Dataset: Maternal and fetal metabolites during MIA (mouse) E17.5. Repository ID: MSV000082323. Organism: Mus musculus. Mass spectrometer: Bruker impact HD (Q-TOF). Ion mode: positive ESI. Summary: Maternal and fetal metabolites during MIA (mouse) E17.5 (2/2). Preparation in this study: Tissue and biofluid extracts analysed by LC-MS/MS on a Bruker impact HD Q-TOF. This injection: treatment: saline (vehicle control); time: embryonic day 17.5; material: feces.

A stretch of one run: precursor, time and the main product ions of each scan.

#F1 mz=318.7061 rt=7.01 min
123.119 (17), 130.076 (16), 147.114 (18), 169.889 (16), 185.002 (16), 207.211 (25), 225.232 (29), 248.154 (21), 273.135 (16), 279.139 (17), 290.216 (17), 294.165 (17), 295.157 (17), 295.693 (16), 296.193 (22), 299.253 (29), 300.256 (21), 306.670 (22), 307.199 (100), 307.700 (32), 308.208 (21), 316.710 (36)

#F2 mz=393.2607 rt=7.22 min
81.071 (3), 95.085 (4), 119.995 (2), 136.063 (4), 137.049 (3), 147.046 (3), 149.023 (3), 149.135 (3), 187.940 (2), 190.163 (2), 190.971 (2), 257.218 (2), 279.244 (2), 291.284 (5), 317.105 (3), 348.284 (3), 356.755 (3), 374.247 (3), 375.279 (3), 391.222 (4), 391.327 (4), 393.261 (100)

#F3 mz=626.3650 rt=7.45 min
142.023 (4), 184.099 (3), 207.005 (7), 225.013 (3), 242.281 (3), 243.028 (7), 268.059 (5), 286.067 (65), 287.074 (13), 292.299 (43), 293.300 (11), 299.254 (3), 310.307 (3), 390.271 (7), 391.282 (4), 438.325 (3), 534.315 (13), 535.317 (5), 623.027 (8), 623.376 (4), 623.418 (3), 626.365 (100)

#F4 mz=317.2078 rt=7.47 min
86.095 (6), 97.097 (5), 109.097 (6), 111.116 (7), 112.026 (10), 149.055 (7), 174.914 (5), 179.148 (5), 223.036 (5), 255.006 (5), 261.191 (6), 275.105 (5), 284.164 (6), 285.299 (6), 287.109 (8), 291.167 (8), 293.039 (5), 297.294 (7), 314.158 (7), 315.217 (7), 315.313 (11), 317.209 (100)

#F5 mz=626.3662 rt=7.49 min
142.026 (3), 207.005 (7), 225.013 (5), 243.029 (8), 286.067 (82), 287.070 (9), 292.299 (34), 293.297 (9), 310.316 (9), 390.280 (6), 534.320 (15), 535.338 (7), 608.349 (5), 611.372 (3), 623.032 (5), 623.383 (3), 626.364 (100)

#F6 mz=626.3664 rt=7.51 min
111.006 (6), 134.062 (7), 152.026 (6), 172.093 (6), 208.065 (8), 243.023 (12), 268.047 (6), 286.068 (36), 292.302 (66), 293.298 (13), 299.256 (8), 310.311 (7), 390.283 (7), 507.372 (7), 534.312 (21), 535.313 (7), 608.364 (8), 609.366 (7), 623.317 (7), 623.450 (10), 624.400 (11), 626.369 (100)

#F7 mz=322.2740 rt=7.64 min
123.114 (18), 125.095 (27), 163.067 (25), 177.125 (17), 179.106 (16), 179.146 (20), 187.139 (16), 201.167 (21), 207.106 (18), 210.111 (20), 217.141 (17), 256.235 (21), 262.812 (21), 263.173 (23), 264.179 (20), 269.116 (17), 288.182 (36), 292.151 (17), 320.190 (20), 320.259 (18), 320.731 (18), 322.277 (100)

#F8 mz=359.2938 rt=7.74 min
95.087 (25), 107.091 (17), 109.100 (16), 121.099 (24), 133.103 (17), 135.113 (28), 149.130 (27), 151.109 (15), 163.150 (36), 175.147 (16), 177.164 (29), 195.141 (23), 205.196 (14), 209.153 (13), 249.188 (25), 263.203 (17), 277.210 (17), 299.275 (20), 323.280 (27), 341.279 (19), 357.247 (34), 359.296 (100)

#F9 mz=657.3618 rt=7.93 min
98.983 (9), 109.029 (5), 127.043 (4), 155.009 (12), 171.004 (6), 173.020 (12), 183.007 (7), 207.004 (21), 225.016 (9), 243.031 (4), 281.039 (20), 317.062 (100), 318.064 (13), 365.264 (6), 565.307 (11), 566.318 (8), 654.426 (5), 657.356 (4)

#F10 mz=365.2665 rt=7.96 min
96.079 (4), 123.044 (26), 123.112 (7), 124.051 (3), 133.048 (3), 147.078 (4), 149.026 (3), 149.057 (9), 173.116 (3), 178.091 (6), 205.985 (3), 229.123 (3), 286.246 (3), 303.148 (3), 307.150 (3), 313.252 (3), 345.279 (3), 346.274 (6), 363.250 (29), 363.293 (16), 363.336 (10), 365.265 (100)

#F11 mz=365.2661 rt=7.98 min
83.084 (5), 109.099 (7), 110.066 (8), 123.042 (22), 137.054 (5), 149.107 (13), 163.075 (10), 181.130 (5), 183.885 (6), 191.096 (5), 252.207 (5), 275.205 (8), 307.264 (5), 345.280 (11), 345.321 (12), 346.277 (8), 346.318 (5), 348.181 (7), 363.248 (35), 363.285 (49), 363.337 (15), 365.266 (100)

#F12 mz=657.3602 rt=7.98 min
98.984 (6), 109.027 (11), 127.039 (5), 135.117 (4), 155.011 (14), 171.005 (7), 173.022 (14), 183.004 (6), 207.005 (26), 225.015 (4), 243.024 (10), 257.084 (4), 281.038 (16), 317.061 (100), 318.069 (9), 319.221 (18), 364.283 (8), 365.281 (6), 565.320 (13), 602.330 (5)

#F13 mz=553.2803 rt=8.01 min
142.027 (3), 151.074 (4), 393.206 (2), 409.239 (3), 421.205 (4), 422.212 (3), 434.252 (2), 436.262 (2), 451.213 (6), 452.229 (3), 453.259 (2), 465.224 (6), 467.242 (2), 479.251 (2), 480.243 (2), 507.245 (2), 509.251 (9), 510.257 (2), 525.264 (2), 551.264 (3), 551.359 (13), 553.281 (100)

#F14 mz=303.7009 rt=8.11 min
97.991 (11), 113.061 (7), 123.114 (7), 154.937 (8), 161.049 (13), 161.131 (11), 179.055 (8), 202.081 (7), 215.179 (9), 228.976 (6), 233.152 (16), 242.162 (7), 251.167 (15), 260.173 (8), 272.178 (17), 274.186 (10), 281.181 (11), 283.188 (8), 289.689 (16), 290.194 (10), 292.190 (100), 292.696 (61)

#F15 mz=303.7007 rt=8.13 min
97.988 (9), 109.102 (5), 115.997 (6), 119.087 (8), 149.134 (5), 161.048 (9), 163.149 (5), 189.169 (6), 212.135 (5), 224.150 (6), 233.155 (7), 242.155 (8), 251.165 (6), 260.171 (12), 281.185 (9), 289.692 (13), 292.192 (100), 292.692 (31), 293.193 (12), 294.193 (11), 301.194 (6), 301.697 (6)

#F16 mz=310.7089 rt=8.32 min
97.991 (14), 121.102 (9), 135.114 (11), 152.015 (9), 200.144 (9), 214.141 (9), 231.113 (8), 231.157 (14), 240.161 (42), 249.167 (49), 258.171 (16), 265.173 (8), 287.697 (11), 290.195 (10), 292.263 (63), 296.696 (22), 297.199 (12), 299.145 (13), 299.197 (100), 299.700 (21), 300.207 (19), 308.705 (15)

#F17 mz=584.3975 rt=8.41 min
85.102 (8), 122.033 (6), 137.060 (16), 139.078 (6), 179.070 (14), 189.132 (6), 193.069 (8), 253.049 (7), 279.230 (6), 288.089 (10), 299.255 (7), 399.370 (8), 433.356 (8), 445.367 (11), 461.338 (8), 462.346 (7), 479.356 (9), 566.387 (100), 567.393 (27), 568.392 (11), 582.432 (6), 584.394 (25)

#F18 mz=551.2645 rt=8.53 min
184.072 (3), 393.209 (2), 407.223 (1), 408.230 (2), 421.204 (2), 422.246 (2), 423.253 (2), 435.223 (2), 436.221 (2), 437.225 (1), 449.227 (2), 450.240 (2), 451.245 (2), 463.212 (2), 495.280 (4), 507.226 (2), 508.241 (2), 523.267 (11), 524.274 (4), 536.237 (3), 548.302 (3), 551.265 (100)

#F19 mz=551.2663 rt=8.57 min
177.054 (2), 391.197 (2), 393.207 (2), 406.213 (2), 407.222 (2), 408.227 (2), 421.202 (3), 422.250 (2), 423.251 (2), 435.217 (7), 436.232 (3), 449.231 (3), 450.239 (2), 451.247 (3), 479.203 (2), 495.271 (4), 508.242 (3), 523.270 (14), 524.274 (4), 536.244 (2), 548.308 (3), 551.265 (100)

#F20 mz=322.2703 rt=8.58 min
110.104 (4), 123.089 (5), 147.111 (4), 161.132 (7), 177.122 (4), 185.131 (5), 188.085 (4), 231.977 (5), 247.094 (4), 250.154 (5), 261.137 (4), 270.165 (5), 277.178 (7), 279.150 (5), 282.133 (4), 283.882 (4), 287.111 (5), 288.184 (6), 292.188 (18), 295.202 (6), 297.145 (6), 322.273 (100)

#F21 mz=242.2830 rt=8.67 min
85.099 (12), 93.055 (8), 112.023 (5), 135.114 (9), 153.996 (6), 167.015 (11), 190.834 (5), 196.956 (5), 197.248 (9), 221.030 (7), 221.118 (17), 225.107 (5), 242.280 (100)

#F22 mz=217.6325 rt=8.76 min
100.991 (9), 123.058 (9), 123.097 (13), 131.001 (62), 132.007 (9), 135.116 (12), 143.067 (12), 147.120 (20), 149.010 (71), 161.134 (12), 167.022 (100), 183.114 (47), 184.150 (13), 189.044 (8), 189.079 (12), 192.116 (57), 197.120 (80), 198.124 (9), 205.130 (15), 206.125 (62), 206.863 (9), 215.127 (21)

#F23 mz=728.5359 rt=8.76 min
337.208 (4), 374.258 (25), 374.758 (9), 377.266 (100), 378.272 (17), 551.397 (14), 551.898 (7)

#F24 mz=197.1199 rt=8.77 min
81.069 (7), 85.100 (14), 93.074 (12), 95.086 (6), 99.127 (13), 109.093 (6), 110.105 (9), 112.992 (12), 120.044 (10), 135.115 (8), 140.951 (13), 146.996 (11), 148.960 (10), 149.005 (32), 167.018 (42), 179.142 (9), 182.913 (8), 185.029 (17), 192.120 (100), 194.112 (11), 194.834 (14), 195.065 (10)

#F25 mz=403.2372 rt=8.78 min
137.045 (4), 173.081 (2), 174.090 (7), 188.106 (11), 189.108 (3), 202.122 (6), 213.113 (5), 216.137 (5), 228.137 (15), 276.123 (2), 323.257 (3), 333.152 (2), 345.158 (3), 347.178 (4), 359.178 (3), 369.303 (2), 373.191 (15), 374.197 (4), 387.214 (3), 388.211 (6), 401.267 (25), 403.236 (100)

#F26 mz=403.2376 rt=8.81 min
109.101 (6), 137.045 (12), 173.082 (8), 174.092 (13), 188.103 (28), 198.092 (11), 202.128 (6), 213.120 (6), 228.141 (16), 229.141 (6), 263.240 (10), 331.172 (9), 333.155 (6), 345.156 (8), 373.190 (19), 374.263 (9), 374.756 (8), 383.239 (10), 388.215 (9), 401.266 (100), 401.319 (9), 403.240 (94)

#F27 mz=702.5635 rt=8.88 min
348.287 (100), 349.290 (18), 377.265 (46), 378.269 (12)

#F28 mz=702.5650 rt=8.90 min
348.287 (100), 349.289 (19), 377.264 (57), 378.269 (11)

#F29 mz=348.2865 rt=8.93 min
93.069 (2), 138.123 (2), 139.097 (2), 170.203 (2), 175.037 (3), 192.143 (2), 213.144 (2), 235.103 (4), 261.216 (3), 266.130 (2), 290.166 (2), 291.045 (2), 291.149 (4), 298.267 (2), 303.190 (2), 317.181 (4), 330.293 (2), 330.862 (2), 335.189 (2), 340.114 (2), 346.749 (2), 348.286 (100)

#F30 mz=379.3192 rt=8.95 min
123.044 (100), 124.048 (8), 137.056 (5), 151.074 (5), 305.245 (5), 333.241 (51), 334.243 (7), 361.308 (27), 362.311 (8), 377.267 (28), 379.321 (37)

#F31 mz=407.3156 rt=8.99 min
97.103 (5), 107.083 (6), 123.043 (82), 124.045 (7), 149.060 (4), 155.008 (5), 163.082 (4), 361.308 (8), 389.304 (100), 390.307 (15), 405.290 (8), 407.315 (80)

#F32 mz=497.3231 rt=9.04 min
83.084 (7), 98.983 (33), 155.009 (100), 173.020 (35), 229.044 (43), 325.309 (6), 423.289 (16), 495.343 (4), 497.323 (56)

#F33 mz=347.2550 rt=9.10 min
75.044 (9), 109.095 (5), 111.053 (6), 162.080 (5), 191.189 (6), 210.051 (9), 215.005 (9), 217.070 (7), 228.974 (6), 235.098 (7), 242.868 (6), 271.172 (5), 276.271 (7), 281.898 (5), 299.208 (8), 304.098 (8), 314.281 (7), 327.349 (6), 333.221 (7), 345.185 (6), 345.331 (7), 347.253 (100)

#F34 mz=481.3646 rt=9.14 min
83.090 (8), 123.119 (10), 149.133 (11), 178.129 (9), 179.067 (13), 203.195 (8), 204.116 (9), 313.195 (8), 332.146 (8), 338.717 (8), 375.255 (12), 395.330 (14), 403.233 (8), 441.331 (29), 442.335 (12), 443.350 (13), 462.339 (9), 479.222 (9), 479.274 (10), 479.315 (19), 479.354 (63), 481.362 (100)

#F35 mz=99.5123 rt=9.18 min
83.455 (67), 87.009 (100), 90.506 (22), 97.010 (41), 97.524 (59), 99.513 (54)

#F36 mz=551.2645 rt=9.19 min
104.109 (9), 131.069 (12), 177.059 (4), 184.072 (30), 433.205 (3), 435.221 (9), 436.212 (3), 449.211 (3), 450.247 (3), 463.209 (8), 490.228 (4), 505.255 (7), 521.250 (3), 523.271 (9), 526.492 (3), 531.299 (4), 534.383 (3), 548.365 (5), 549.247 (16), 549.349 (3), 549.444 (3), 551.267 (100)

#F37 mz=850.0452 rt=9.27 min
385.275 (8), 426.234 (5), 451.954 (6), 501.360 (5), 519.320 (4), 523.345 (4), 527.339 (5), 655.976 (6), 675.982 (23), 808.004 (100), 809.000 (14), 846.582 (6), 847.533 (6), 850.039 (30)

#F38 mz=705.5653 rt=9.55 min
184.072 (7), 349.270 (100), 350.273 (15), 351.280 (4), 379.282 (12)

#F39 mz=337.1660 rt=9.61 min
97.098 (7), 140.985 (15), 142.998 (10), 151.155 (8), 157.014 (9), 167.010 (8), 167.036 (8), 170.999 (11), 171.034 (8), 174.985 (7), 181.047 (11), 185.009 (9), 189.006 (11), 195.064 (8), 199.006 (8), 203.023 (17), 207.026 (7), 207.064 (11), 292.265 (26), 325.201 (7), 335.162 (16), 337.168 (100)

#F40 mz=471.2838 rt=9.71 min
119.082 (13), 131.086 (8), 133.102 (9), 145.104 (11), 147.118 (11), 161.136 (10), 175.149 (20), 177.163 (8), 187.147 (8), 189.164 (14), 201.164 (22), 207.174 (11), 215.177 (14), 269.231 (7), 363.284 (8), 409.348 (41), 410.346 (12), 427.357 (76), 428.361 (59), 429.356 (17), 469.322 (14), 471.285 (100)

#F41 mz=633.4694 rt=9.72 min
137.058 (5), 198.051 (6), 216.063 (100), 217.066 (7), 631.443 (4), 633.469 (69)

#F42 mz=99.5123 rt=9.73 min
88.003 (100), 97.004 (80), 97.112 (46), 98.007 (84)

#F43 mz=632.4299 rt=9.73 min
137.059 (9), 173.020 (5), 198.049 (11), 216.062 (100)

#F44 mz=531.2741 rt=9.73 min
111.046 (7), 119.086 (100), 120.090 (9), 133.063 (19), 243.101 (6), 263.129 (17), 397.196 (9), 411.179 (6), 484.839 (4), 528.359 (4), 529.349 (4), 531.275 (27)

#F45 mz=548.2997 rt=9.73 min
115.967 (9), 119.085 (100), 120.094 (8), 123.051 (6), 133.065 (11), 134.070 (7), 135.078 (7), 136.930 (5), 138.023 (5), 162.943 (5), 235.143 (6), 263.128 (13), 264.129 (5), 265.080 (5), 391.200 (5), 397.212 (12), 472.934 (5), 528.381 (7), 531.279 (42), 532.280 (6), 539.499 (7), 546.434 (8)

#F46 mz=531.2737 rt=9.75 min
81.034 (5), 119.084 (100), 120.084 (4), 133.063 (5), 135.118 (4), 142.023 (5), 143.020 (5), 151.075 (6), 159.077 (4), 217.135 (5), 218.996 (6), 263.128 (17), 264.122 (6), 293.187 (5), 325.171 (5), 411.179 (9), 455.312 (4), 487.245 (5), 528.364 (7), 531.269 (34)

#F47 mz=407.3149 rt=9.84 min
119.085 (5), 123.044 (89), 123.116 (5), 124.047 (5), 151.071 (5), 163.078 (4), 333.277 (14), 361.275 (100), 362.277 (23), 389.325 (5), 407.315 (77)

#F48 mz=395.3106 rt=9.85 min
95.086 (5), 111.116 (4), 122.026 (5), 128.106 (5), 139.144 (3), 142.080 (4), 147.110 (3), 155.038 (3), 189.018 (3), 203.069 (3), 237.158 (3), 245.220 (3), 282.045 (3), 337.267 (6), 352.236 (4), 359.680 (3), 364.822 (3), 374.782 (4), 393.259 (4), 393.297 (6), 393.348 (5), 395.312 (100)

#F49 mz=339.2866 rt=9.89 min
83.087 (3), 91.055 (3), 110.944 (3), 135.126 (3), 148.024 (2), 173.009 (2), 179.131 (3), 193.142 (2), 231.740 (2), 244.041 (3), 265.245 (2), 273.102 (3), 293.210 (3), 305.203 (3), 321.279 (4), 331.198 (3), 336.782 (2), 337.108 (19), 337.194 (4), 337.238 (8), 337.271 (33), 339.285 (100)

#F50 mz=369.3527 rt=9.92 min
88.109 (81), 95.086 (82), 121.096 (48), 123.116 (59), 147.115 (48), 149.133 (100), 161.133 (52), 163.151 (35), 173.135 (35), 177.163 (42), 187.144 (53), 189.158 (65), 191.176 (45), 201.165 (77), 203.175 (38), 205.200 (58), 229.201 (47), 231.212 (36), 234.233 (38), 241.190 (40), 293.135 (35), 313.279 (42)

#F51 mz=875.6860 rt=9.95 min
115.967 (6), 155.009 (7), 183.038 (15), 184.072 (11), 195.140 (6), 199.145 (7), 427.358 (13), 428.367 (10), 437.331 (6), 441.340 (5), 449.333 (49), 450.301 (7), 450.340 (17), 467.300 (8), 467.350 (100), 468.348 (25), 469.351 (9), 485.357 (7), 490.363 (9), 872.598 (9), 873.480 (8), 875.693 (24)

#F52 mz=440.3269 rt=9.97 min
83.091 (5), 155.016 (5), 158.030 (11), 165.093 (9), 173.094 (5), 175.149 (8), 190.169 (4), 191.186 (4), 193.162 (4), 217.198 (5), 298.276 (4), 305.274 (9), 331.215 (9), 351.184 (4), 369.199 (8), 376.291 (7), 397.206 (4), 400.351 (4), 409.352 (6), 415.203 (5), 427.359 (6), 440.327 (100)

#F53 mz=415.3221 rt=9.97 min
133.098 (5), 136.052 (7), 137.059 (14), 138.065 (25), 159.119 (6), 167.082 (6), 171.116 (13), 177.090 (29), 195.031 (7), 200.157 (5), 225.966 (5), 233.154 (5), 253.195 (8), 271.205 (27), 331.214 (11), 393.685 (5), 396.387 (9), 400.333 (100), 401.337 (15), 413.331 (9), 413.381 (8), 415.319 (72)

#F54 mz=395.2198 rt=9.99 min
107.086 (10), 132.995 (12), 158.996 (13), 174.990 (29), 176.986 (16), 177.006 (18), 189.006 (48), 313.161 (11), 331.179 (29), 333.169 (13), 349.188 (49), 350.193 (10), 354.189 (11), 367.196 (97), 368.203 (10), 369.198 (29), 370.193 (15), 372.202 (100), 373.207 (13), 393.292 (40), 393.358 (11), 395.222 (20)

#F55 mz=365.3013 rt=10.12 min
100.077 (5), 181.052 (6), 203.019 (6), 229.028 (5), 363.184 (18), 363.239 (8), 363.287 (100), 365.300 (57)

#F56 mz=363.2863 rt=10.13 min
107.083 (3), 109.090 (3), 156.106 (3), 159.111 (3), 169.005 (3), 172.994 (3), 179.041 (3), 180.127 (3), 185.007 (3), 200.138 (5), 203.018 (5), 207.048 (3), 215.021 (5), 237.113 (3), 239.128 (3), 275.073 (2), 281.056 (3), 281.195 (3), 310.001 (3), 360.782 (3), 361.272 (8), 363.290 (100)

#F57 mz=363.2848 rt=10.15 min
79.021 (5), 92.038 (8), 121.099 (5), 123.045 (5), 132.981 (4), 142.997 (5), 161.008 (6), 165.125 (5), 179.033 (6), 187.150 (5), 189.000 (5), 192.998 (6), 198.996 (5), 214.172 (6), 265.072 (7), 279.226 (5), 294.193 (6), 329.065 (6), 329.695 (6), 361.118 (6), 361.290 (11), 363.286 (100)

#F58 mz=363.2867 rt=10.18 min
81.071 (2), 93.890 (2), 185.009 (1), 211.074 (2), 213.018 (1), 217.120 (1), 225.051 (1), 239.080 (2), 239.127 (1), 293.144 (1), 293.242 (2), 319.331 (1), 330.163 (2), 339.219 (6), 343.201 (2), 343.311 (2), 346.764 (1), 357.236 (1), 358.238 (3), 361.244 (2), 361.718 (1), 363.286 (100)

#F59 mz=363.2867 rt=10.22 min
82.030 (1), 102.070 (1), 127.042 (1), 142.983 (1), 154.998 (1), 185.136 (1), 211.021 (1), 237.111 (1), 245.226 (1), 248.228 (1), 280.290 (1), 328.657 (1), 336.301 (1), 339.204 (1), 339.229 (2), 340.228 (2), 345.310 (1), 354.884 (2), 357.232 (2), 361.149 (1), 361.275 (1), 363.287 (100)

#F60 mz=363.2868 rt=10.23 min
145.102 (1), 339.224 (2), 357.244 (1), 363.286 (100)
